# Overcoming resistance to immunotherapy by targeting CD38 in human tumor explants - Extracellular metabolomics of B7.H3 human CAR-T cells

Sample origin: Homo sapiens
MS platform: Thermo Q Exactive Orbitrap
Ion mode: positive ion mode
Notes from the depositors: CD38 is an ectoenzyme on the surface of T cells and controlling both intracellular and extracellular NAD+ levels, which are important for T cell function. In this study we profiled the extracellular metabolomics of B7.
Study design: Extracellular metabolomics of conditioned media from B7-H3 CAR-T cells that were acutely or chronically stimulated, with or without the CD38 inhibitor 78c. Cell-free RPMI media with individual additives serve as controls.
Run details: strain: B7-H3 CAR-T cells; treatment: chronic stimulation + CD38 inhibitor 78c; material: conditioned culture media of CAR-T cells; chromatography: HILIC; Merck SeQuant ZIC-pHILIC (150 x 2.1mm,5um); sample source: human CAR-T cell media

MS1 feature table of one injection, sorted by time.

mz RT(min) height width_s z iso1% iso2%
223.049 7.05 2.0e5 7 - - -
180.069 7.07 1.3e6 12 - - -
162.050 7.07 9.3e5 12 - - -
263.124 7.07 4.7e5 23 - - -
158.064 7.07 4.2e5 19 - - -
72.083 7.07 4.0e5 9 - - -
72.079 7.07 3.6e5 10 - - -
500.297 7.07 3.1e5 15 - - -
343.091 7.07 2.6e5 8 - - -
109.076 7.09 8.0e5 16 - - -
172.100 7.09 3.6e5 14 - - -
249.108 7.09 3.3e5 28 - - -
85.028 7.09 3.3e5 7 - - -
73.078 7.09 2.9e5 12 - - -
195.123 7.09 2.0e5 42 - - -
159.113 7.11 1.9e6 13 1 10 -
96.081 7.11 1.5e6 12 1 7 -
170.086 7.11 1.2e6 17 - - -
143.082 7.11 1.1e6 17 - - -
292.114 7.11 6.7e5 14 - - -
283.117 7.11 6.7e5 12 - - -
402.212 7.11 5.5e5 7 - - -
123.097 7.11 5.5e5 12 - - -
227.114 7.11 5.1e5 21 - - -
120.061 7.11 3.8e5 9 - - -
170.035 7.11 3.3e5 12 - - -
80.050 7.11 3.3e5 15 - - -
303.082 7.13 8.7e5 13 - - -
181.061 7.13 5.9e5 10 - - -
145.097 7.13 3.9e5 14 - - -
120.070 7.13 3.9e5 7 - - -
175.023 7.13 3.8e5 10 - - -
147.085 7.13 2.4e5 13 - - -
103.039 7.15 8.9e5 15 - - -
233.113 7.15 6.9e5 26 - - -
239.064 7.15 6.7e5 10 - - -
118.065 7.15 2.1e5 10 - - -
199.072 7.17 1.9e6 10 1 15 -
119.084 7.17 1.2e6 7 - - -
267.123 7.17 7.7e5 10 - - -
